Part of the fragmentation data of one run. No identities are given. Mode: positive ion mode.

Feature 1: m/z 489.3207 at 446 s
[85.1030, 14] [89.0599, 22] [107.0713, 12] [113.1330, 13] [125.1319, 13]
[133.0618, 15] [133.0856, 20] [177.1137, 18] [199.0979, 10] [232.1260, 13]
[283.1700, 11] [299.2945, 10] [304.2484, 16] [351.2084, 11] [370.2202, 12]
[371.2325, 12] [371.7200, 12] [377.2115, 9] [403.2908, 9] [409.3685, 12]
[412.9543, 9] [431.2586, 12] [463.2406, 10] [478.3257, 21] [486.3107, 9]
[487.3241, 18] [487.3686, 12] [489.3217, 100]

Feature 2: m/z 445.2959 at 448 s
[133.0824, 12] [151.1079, 14] [178.1631, 10] [185.8872, 9] [191.9886, 13]
[196.9736, 10] [199.0726, 10] [239.1477, 18] [318.0921, 9] [323.2631, 7]
[354.7441, 10] [361.1606, 11] [371.2786, 18] [392.0247, 9] [393.2006, 11]
[406.1554, 9] [415.2521, 9] [424.3757, 11] [437.2095, 7] [442.3253, 8]
[442.7798, 15] [443.2263, 10] [443.3060, 10] [443.4638, 9] [443.7799, 13]
[445.2903, 100]

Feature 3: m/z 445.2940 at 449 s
[85.1030, 7] [89.0612, 10] [90.0525, 6] [133.0831, 9] [143.1183, 9]
[161.1142, 7] [164.1006, 10] [195.0804, 9] [226.9485, 9] [289.1495, 7]
[307.1802, 6] [307.6865, 9] [333.1954, 7] [340.2187, 6] [375.2182, 8]
[377.2191, 9] [384.8772, 6] [387.2524, 8] [398.7444, 7] [430.2665, 7]
[434.2992, 8] [435.3013, 7] [437.2427, 6] [442.4726, 10] [442.7944, 8]
[443.2136, 8] [443.4796, 8] [445.2996, 100]

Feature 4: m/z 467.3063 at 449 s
[97.0903, 17] [117.0940, 18] [214.2314, 10] [255.1469, 19] [276.1299, 11]
[283.1699, 9] [286.8075, 12] [300.8917, 12] [339.1507, 12] [340.2885, 13]
[347.1372, 10] [375.1874, 15] [383.3551, 13] [419.2222, 15] [421.2430, 12]
[433.9591, 10] [437.2385, 9] [451.2787, 10] [453.2268, 13] [456.3058, 12]
[456.8193, 17] [457.3060, 16] [463.7249, 20] [464.7976, 24] [467.3071, 100]

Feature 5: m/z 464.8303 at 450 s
[184.8920, 74] [194.9302, 42] [199.1653, 71] [235.2708, 39] [244.8540, 50]
[257.2570, 55] [276.1696, 100] [279.2260, 97] [305.1522, 55] [311.0772, 58]
[351.2008, 47] [374.8017, 97] [376.7976, 55] [383.3200, 39] [384.3109, 53]
[384.3500, 39] [397.8184, 53] [408.6917, 50] [415.2479, 47] [428.7477, 74]
[449.3516, 58] [456.3100, 66] [456.8249, 84] [462.4607, 39]

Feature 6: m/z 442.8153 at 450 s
[86.1035, 100] [111.1147, 77] [133.0893, 83] [166.0888, 100] [169.1958, 89]
[205.1338, 77] [212.2423, 49] [235.0906, 54] [249.2236, 74] [265.1682, 60]
[269.1262, 71] [286.1772, 71] [287.1516, 54] [299.2979, 54] [303.7935, 89]
[308.2247, 91] [323.2093, 71] [329.1834, 77] [361.3459, 86] [383.3239, 69]
[394.4493, 54] [412.1776, 51] [423.7112, 54] [424.3961, 54] [435.3084, 71]
[440.3296, 74] [441.2385, 51]

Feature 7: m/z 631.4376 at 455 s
[89.0783, 4] [111.1151, 3] [133.0872, 6] [177.1204, 3] [207.0270, 4]
[209.1212, 3] [221.1427, 3] [283.2546, 3] [287.1964, 3] [289.1436, 3]
[300.3160, 3] [337.3058, 2] [350.2658, 5] [359.0264, 3] [359.8117, 2]
[375.2012, 9] [376.2076, 2] [377.2164, 3] [468.3781, 3] [488.4268, 3]
[548.3389, 2] [626.0635, 3] [628.4069, 10] [628.9102, 13] [629.2493, 3]
[629.4161, 6] [629.9362, 2] [631.4390, 100]

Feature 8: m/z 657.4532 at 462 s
[85.0239, 4] [118.0959, 4] [175.1322, 3] [223.0739, 4] [315.1859, 4]
[320.8610, 3] [326.7991, 2] [357.2348, 2] [376.2022, 6] [401.1815, 2]
[416.9089, 3] [440.3250, 4] [453.1543, 4] [461.2448, 4] [498.6622, 3]
[520.9682, 3] [522.7652, 4] [535.4216, 3] [569.7838, 5] [572.6110, 3]
[587.0447, 4] [621.5793, 3] [628.2653, 3] [638.5146, 3] [639.5164, 3]
[655.3920, 4] [655.5201, 5] [657.4547, 100]

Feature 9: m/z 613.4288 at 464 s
[117.0916, 12] [127.0749, 7] [145.0519, 11] [171.0449, 10] [177.0851, 14]
[230.1001, 10] [265.2520, 12] [328.2404, 13] [331.1786, 11] [363.2291, 10]
[364.8287, 6] [386.2216, 7] [497.3286, 13] [540.3817, 17] [540.7614, 9]
[554.4200, 9] [567.3521, 9] [595.6060, 10] [603.9019, 6] [610.9056, 10]
[611.2699, 6] [613.4241, 100]

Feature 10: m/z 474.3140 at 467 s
[85.1013, 7] [87.0468, 10] [89.0600, 16] [111.1148, 7] [127.1561, 11]
[252.0487, 7] [276.1533, 12] [283.1937, 9] [289.1701, 6] [306.2737, 10]
[351.2059, 9] [351.7052, 10] [419.1655, 6] [419.2183, 6] [420.2375, 9]
[430.8206, 7] [437.2764, 9] [439.3444, 6] [459.2889, 8] [462.1614, 7]
[463.3210, 14] [463.8369, 8] [471.3169, 8] [471.3704, 11] [471.7968, 9]
[471.8357, 9] [472.3702, 8] [474.3172, 100]

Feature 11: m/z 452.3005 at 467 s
[83.0851, 9] [89.0594, 11] [99.1062, 14] [111.1148, 14] [115.1135, 8]
[117.0898, 12] [125.1342, 14] [127.0394, 9] [127.1449, 7] [133.0848, 9]
[163.1124, 14] [175.1168, 14] [231.2047, 10] [249.2081, 10] [251.1800, 10]
[377.2173, 9] [378.7488, 10] [387.2253, 11] [397.3304, 8] [400.2773, 11]
[432.8443, 9] [437.2639, 10] [441.3126, 10] [442.8032, 12] [450.3066, 10]
[450.4883, 8] [452.3038, 100]

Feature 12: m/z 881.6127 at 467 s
[104.0616, 2] [177.1095, 3] [218.1818, 3] [226.2533, 3] [243.1775, 3]
[291.2191, 2] [327.0338, 3] [373.1769, 2] [395.2095, 2] [405.2571, 2]
[469.3214, 2] [473.2036, 2] [550.2701, 2] [598.6589, 2] [612.3406, 2]
[617.3428, 2] [641.5993, 2] [731.5267, 3] [761.5500, 2] [781.5131, 3]
[852.5424, 2] [860.6203, 2] [873.2567, 2] [877.1804, 2] [877.6649, 4]
[878.6725, 3] [879.6530, 4] [881.6167, 100]

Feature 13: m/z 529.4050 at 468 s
[114.0668, 13] [153.1664, 16] [174.9034, 16] [184.8922, 14] [239.1540, 16]
[248.8247, 20] [265.1003, 7] [349.1850, 14] [362.2668, 8] [385.1277, 15]
[444.2544, 14] [449.3774, 12] [450.3932, 20] [521.7468, 12] [526.3604, 6]
[527.3935, 11] [529.4078, 100]

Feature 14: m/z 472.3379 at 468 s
[162.9243, 64] [171.9477, 48] [177.0856, 79] [177.1174, 45] [198.9632, 55]
[205.0171, 67] [218.9208, 83] [221.1274, 100] [233.0677, 45] [251.0443, 45]
[313.3033, 64] [314.2891, 81] [333.1812, 45] [419.1696, 40] [420.2303, 40]
[426.2570, 79] [427.3061, 67] [437.2389, 81] [445.8298, 38] [447.3364, 64]
[463.8240, 43] [469.5458, 52] [469.9558, 74]

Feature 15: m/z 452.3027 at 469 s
[85.1031, 37] [89.0480, 28] [115.1092, 30] [134.0906, 31] [177.1412, 37]
[221.1332, 31] [232.1260, 36] [233.0067, 46] [283.1734, 22] [290.0240, 17]
[291.1340, 17] [367.1269, 17] [384.7719, 31] [414.7978, 23] [452.2972, 100]

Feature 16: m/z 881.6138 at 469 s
[184.8902, 13] [185.9008, 14] [240.1466, 14] [374.2315, 9] [395.0232, 11]
[403.8990, 10] [471.3770, 11] [475.2894, 8] [497.0544, 8] [505.3290, 12]
[505.3604, 11] [546.3620, 7] [546.9301, 13] [565.2350, 13] [565.6091, 7]
[575.2931, 9] [617.3325, 10] [716.4213, 11] [809.5231, 8] [819.4634, 12]
[833.4037, 13] [861.0408, 9] [865.3471, 10] [865.9389, 8] [877.3392, 8]
[877.6561, 27] [879.9957, 8] [881.6194, 100]

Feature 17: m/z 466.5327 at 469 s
[105.0471, 7] [168.9007, 21] [237.2237, 19] [271.2573, 12] [282.2726, 18]
[332.8248, 16] [351.1935, 13] [419.7444, 16] [430.7956, 9] [442.7653, 13]
[447.2562, 13] [449.3983, 16] [466.5343, 100]

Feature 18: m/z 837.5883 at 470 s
[101.0965, 7] [113.0522, 6] [293.1284, 5] [309.2814, 6] [323.2629, 5]
[359.1686, 4] [478.2155, 4] [481.7145, 5] [482.7553, 5] [493.4067, 6]
[509.2579, 5] [551.0264, 6] [573.2072, 4] [593.3831, 3] [666.6926, 5]
[675.5714, 4] [676.2497, 3] [735.5278, 4] [744.1459, 3] [765.9299, 5]
[791.7053, 4] [831.3922, 4] [833.4951, 4] [833.6294, 5] [834.5472, 4]
[835.6122, 7] [835.6645, 3] [837.5902, 100]

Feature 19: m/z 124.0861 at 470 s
[124.0359, 29] [124.0883, 100] [124.1380, 26]

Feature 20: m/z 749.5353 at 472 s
[191.8979, 4] [228.2228, 2] [230.1161, 3] [233.1713, 2] [320.8762, 2]
[333.1742, 4] [344.8116, 2] [353.2796, 3] [453.1980, 3] [489.3289, 2]
[521.4562, 2] [529.0508, 3] [602.9453, 3] [604.1048, 3] [607.8109, 2]
[611.8188, 4] [613.2975, 2] [616.2997, 2] [629.4307, 5] [629.4670, 5]
[630.5054, 4] [632.8528, 2] [669.5038, 3] [739.4720, 3] [742.2690, 4]
[745.6150, 3] [746.5016, 3] [749.5400, 100]

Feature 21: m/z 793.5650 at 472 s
[184.8788, 13] [185.1335, 19] [266.1002, 13] [289.2381, 15] [323.2528, 12]
[351.7839, 5] [444.2841, 12] [503.0179, 12] [510.3066, 5] [523.3497, 8]
[588.6350, 8] [616.8981, 8] [650.2548, 5] [673.4827, 16] [682.5475, 8]
[692.4978, 17] [692.5630, 10] [710.7408, 12] [743.5609, 28] [747.4760, 6]
[748.9195, 11] [770.7672, 10] [783.5137, 9] [790.3180, 17] [790.6091, 10]
[791.5781, 13] [793.5677, 100]

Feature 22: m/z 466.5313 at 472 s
[109.0610, 11] [184.8978, 10] [242.2687, 8] [242.2904, 8] [248.0935, 8]
[250.1776, 9] [272.2623, 8] [292.1990, 8] [466.5335, 100]

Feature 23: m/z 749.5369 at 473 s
[179.1267, 11] [190.9030, 8] [195.0610, 7] [262.1449, 7] [302.8815, 11]
[309.2712, 8] [312.2658, 7] [516.3611, 7] [540.2905, 10] [542.3755, 7]
[574.2906, 10] [597.5775, 7] [625.6733, 8] [629.4853, 9] [630.4646, 6]
[633.4183, 9] [648.4980, 9] [649.4823, 7] [661.4280, 7] [662.4886, 7]
[669.5038, 10] [699.5132, 8] [710.9310, 7] [734.8050, 11] [737.6743, 6]
[739.8665, 8] [746.5636, 9] [749.5417, 100]

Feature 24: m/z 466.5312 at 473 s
[123.1195, 14] [173.1458, 14] [175.1536, 14] [177.9877, 3] [242.2777, 7]
[249.1766, 10] [287.7562, 4] [383.3163, 14] [385.2057, 13] [420.7856, 10]
[430.1222, 14] [462.1826, 6] [464.4503, 16] [466.5353, 100]

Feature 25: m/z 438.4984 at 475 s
[206.0072, 23] [243.2824, 13] [280.1281, 18] [342.8459, 10] [362.7511, 12]
[395.8223, 12] [438.5025, 100]

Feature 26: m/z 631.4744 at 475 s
[169.0143, 10] [176.1324, 7] [184.1019, 7] [313.2688, 12] [345.3246, 10]
[356.3129, 8] [377.2726, 8] [389.2176, 7] [409.2427, 5] [419.2214, 9]
[444.9124, 4] [551.3248, 8] [554.4521, 10] [562.3777, 8] [564.6610, 11]
[615.3585, 12] [616.0503, 4] [618.4747, 7] [628.0801, 11] [628.4395, 11]
[628.9388, 10] [629.3434, 8] [629.4197, 7] [629.5093, 8] [631.4761, 100]

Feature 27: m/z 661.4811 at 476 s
[90.9751, 12] [107.9694, 15] [117.0939, 14] [175.1270, 10] [233.1767, 11]
[255.2325, 9] [279.0893, 10] [280.2583, 12] [291.1642, 12] [300.8983, 13]
[372.2265, 14] [373.2569, 10] [506.3585, 13] [522.8016, 15] [541.4103, 9]
[581.4321, 9] [614.9293, 9] [616.6984, 14] [621.4205, 9] [622.0909, 11]
[627.3920, 13] [641.4164, 12] [641.7141, 14] [642.2742, 19] [658.5107, 14]
[659.4207, 10] [659.4689, 11] [661.4825, 100]

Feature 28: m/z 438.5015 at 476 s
[160.9902, 15] [215.0715, 17] [239.9395, 15] [247.0869, 15] [289.2440, 20]
[290.1558, 19] [327.1916, 15] [418.8181, 14] [438.5004, 100]

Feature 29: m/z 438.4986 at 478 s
[122.1072, 13] [172.9884, 17] [281.9112, 12] [310.7997, 13] [372.8341, 11]
[381.7735, 9] [382.8326, 14] [395.2446, 18] [413.2415, 11] [417.9468, 14]
[438.5052, 100]

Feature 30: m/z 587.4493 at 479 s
[81.0662, 12] [133.0525, 10] [133.0869, 17] [137.1331, 15] [245.2249, 14]
[247.8797, 11] [249.8212, 10] [281.2696, 7] [307.0998, 9] [316.2795, 15]
[331.1663, 11] [333.1916, 7] [385.1936, 10] [401.2894, 10] [419.1731, 9]
[446.7127, 8] [455.3235, 13] [463.2446, 13] [469.3596, 7] [485.3447, 10]
[501.3522, 7] [544.3804, 12] [569.4515, 7] [584.3462, 18] [584.5002, 9]
[587.4493, 100]

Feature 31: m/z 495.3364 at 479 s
[156.0485, 19] [168.1380, 22] [184.8893, 12] [217.1150, 19] [271.3129, 19]
[283.1799, 18] [311.2914, 15] [327.1954, 15] [412.9378, 21] [445.8082, 12]
[454.3890, 20] [487.3298, 14] [493.3492, 9] [493.8049, 17] [495.3401, 100]

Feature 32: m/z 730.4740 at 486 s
[131.0704, 7] [133.0874, 19] [141.1640, 9] [161.1164, 7] [167.0883, 8]
[175.1320, 11] [177.1107, 15] [185.0731, 10] [254.2924, 7] [263.1609, 7]
[287.1713, 8] [288.1812, 9] [352.2160, 8] [386.3586, 8] [391.9292, 7]
[411.2473, 8] [429.3945, 8] [458.3704, 9] [473.2975, 8] [487.3261, 10]
[522.3094, 7] [524.6833, 9] [629.1485, 7] [724.1854, 8] [727.9967, 14]
[728.5043, 11] [728.5854, 8] [730.4705, 100]

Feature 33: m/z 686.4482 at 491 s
[89.0501, 4] [99.0688, 4] [117.0901, 3] [133.0722, 4] [166.1279, 4]
[167.0918, 4] [177.1099, 6] [254.1499, 4] [271.1499, 4] [282.8192, 4]
[284.7717, 3] [284.8154, 4] [341.0138, 4] [353.0369, 5] [353.3176, 4]
[360.2578, 4] [377.2101, 7] [421.2526, 4] [505.3282, 4] [512.3384, 5]
[529.3832, 4] [570.3047, 4] [642.4437, 3] [650.7891, 4] [675.4654, 6]
[683.9628, 6] [684.4771, 9] [686.4504, 100]

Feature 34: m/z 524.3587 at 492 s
[80.9444, 9] [81.0304, 12] [115.1162, 8] [127.1584, 8] [173.1564, 16]
[182.8911, 6] [190.9004, 10] [233.1711, 11] [240.2610, 8] [254.1747, 10]
[309.3554, 7] [373.2462, 5] [384.7410, 5] [445.3002, 7] [447.2944, 8]
[456.8425, 6] [457.7197, 8] [483.3995, 6] [498.4677, 12] [498.7478, 5]
[505.3294, 5] [505.3921, 9] [515.9995, 11] [522.3521, 7] [522.5569, 6]
[522.6047, 11] [524.3641, 100]

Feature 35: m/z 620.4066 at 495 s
[99.1061, 12] [133.0825, 17] [166.0884, 16] [175.1351, 13] [181.1178, 13]
[241.1320, 13] [292.9377, 13] [321.2360, 14] [341.3327, 14] [357.2314, 13]
[364.2173, 21] [373.1535, 12] [397.1991, 23] [475.9972, 13] [483.7800, 15]
[515.3522, 12] [516.3473, 12] [526.3052, 13] [529.5035, 12] [539.4481, 13]
[546.6877, 16] [609.4409, 12] [609.9193, 14] [610.4088, 16] [617.9377, 38]
[618.4188, 15] [620.4069, 100]

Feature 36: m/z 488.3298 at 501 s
[83.0833, 23] [89.0575, 16] [133.0848, 28] [184.0294, 19] [188.0986, 19]
[254.2826, 15] [283.2607, 13] [312.8750, 13] [331.2102, 21] [332.1714, 12]
[351.7201, 18] [393.1456, 12] [393.2088, 12] [429.3091, 15] [435.2341, 21]
[437.2514, 13] [457.3022, 21] [477.3520, 16] [477.8482, 12] [478.2901, 12]
[479.3272, 21] [481.2610, 17] [485.8457, 14] [486.1047, 17] [488.3334, 100]

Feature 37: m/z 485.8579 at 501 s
[97.1041, 67] [117.0898, 72] [133.0848, 56] [155.1395, 62] [161.1169, 59]
[166.0941, 72] [169.1235, 54] [177.1254, 62] [178.1233, 100] [183.2117, 51]
[245.1130, 46] [254.0572, 62] [283.1870, 95] [298.1554, 74] [377.2079, 46]
[435.2175, 46] [437.2223, 54] [467.8385, 46] [475.3548, 97] [481.2681, 51]
[482.2573, 54]

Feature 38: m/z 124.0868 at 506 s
[123.9650, 13] [124.0337, 58] [124.0514, 15] [124.0850, 100]

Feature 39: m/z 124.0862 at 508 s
[106.0742, 10] [124.0874, 100]

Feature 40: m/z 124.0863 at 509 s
[118.8351, 5] [124.0859, 100]

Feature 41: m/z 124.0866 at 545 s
[123.0913, 13] [123.9428, 4] [123.9650, 4] [124.0338, 4] [124.0866, 100]
[124.1269, 6] [124.1469, 6]

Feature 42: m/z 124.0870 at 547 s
[83.0561, 8] [124.0872, 100]

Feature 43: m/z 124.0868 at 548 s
[107.0675, 7] [124.0877, 100]

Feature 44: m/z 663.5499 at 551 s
[115.0711, 9] [117.0901, 26] [173.1553, 11] [213.1958, 10] [233.1701, 8]
[254.2451, 7] [256.1603, 10] [258.2779, 9] [280.2596, 10] [327.0731, 11]
[328.0798, 12] [364.2603, 9] [378.2461, 11] [383.1458, 9] [439.2036, 11]
[445.2676, 8] [448.2858, 9] [495.2728, 11] [552.3476, 10] [553.4199, 8]
[612.4111, 8] [628.7573, 8] [655.9915, 8] [656.4966, 9] [660.1909, 8]
[661.1430, 9] [661.5067, 8] [663.5542, 100]

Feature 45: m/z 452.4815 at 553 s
[82.9435, 8] [102.0982, 9] [200.1988, 14] [201.2052, 12] [215.0863, 10]
[228.2322, 18] [256.2677, 10] [264.9638, 8] [284.2936, 9] [284.8159, 21]
[334.9825, 7] [417.2265, 7] [438.1092, 10] [452.4864, 100]

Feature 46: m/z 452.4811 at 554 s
[200.2038, 19] [218.1641, 7] [226.9457, 6] [228.2370, 15] [229.2315, 21]
[251.1294, 11] [256.2648, 16] [282.8251, 9] [284.9557, 15] [285.2954, 14]
[286.8077, 21] [323.9618, 15] [406.2358, 13] [450.4671, 7] [452.4795, 100]

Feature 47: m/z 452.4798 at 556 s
[90.9791, 9] [217.1447, 9] [240.8231, 6] [243.2894, 7] [256.2713, 11]
[284.8114, 6] [284.9189, 5] [302.8297, 5] [382.2256, 6] [393.3313, 6]
[405.3575, 7] [449.7955, 5] [452.4831, 100]

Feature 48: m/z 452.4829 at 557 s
[90.9771, 13] [200.1985, 18] [208.9162, 13] [240.9033, 17] [240.9559, 16]
[252.8745, 13] [256.2584, 12] [284.0119, 12] [284.3052, 17] [284.8146, 15]
[294.9352, 11] [313.1779, 18] [409.1349, 10] [429.0078, 16] [447.9009, 8]
[450.4628, 9] [450.8771, 12] [452.4843, 100]

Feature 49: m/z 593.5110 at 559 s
[99.0352, 13] [100.0605, 11] [115.1131, 21] [167.0920, 14] [175.1437, 14]
[233.1752, 20] [305.8671, 18] [307.2130, 12] [310.3087, 24] [311.3175, 10]
[322.2233, 10] [324.1530, 10] [379.2774, 14] [494.2543, 19] [506.3433, 10]
[512.9747, 11] [544.3969, 14] [545.3602, 10] [571.9709, 10] [590.4062, 18]
[590.5078, 22] [591.4924, 11] [591.5333, 10] [591.5594, 10] [593.5143, 100]

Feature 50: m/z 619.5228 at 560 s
[85.1034, 19] [117.0924, 20] [157.1308, 17] [173.1543, 18] [175.1279, 21]
[227.2106, 30] [233.1810, 15] [251.1714, 15] [255.2307, 24] [266.0132, 17]
[284.8156, 38] [285.1821, 19] [294.9500, 19] [311.2964, 33] [337.1015, 27]
[354.3293, 17] [397.3318, 16] [445.7851, 16] [489.3081, 17] [573.3768, 24]
[581.4594, 19] [610.6634, 17] [613.9009, 16] [616.5386, 20] [616.5772, 16]
[617.4295, 17] [617.4998, 20] [619.5294, 100]

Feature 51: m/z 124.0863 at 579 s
[119.0107, 7] [124.0872, 100]

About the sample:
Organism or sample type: Homo sapiens
Mass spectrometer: maXis
Material: skin swab, chest
Clinical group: healthy
Method: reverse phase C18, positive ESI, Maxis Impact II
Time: Week 7
Title: Lululemon clothes study
Tags: clothes, beauty
Repository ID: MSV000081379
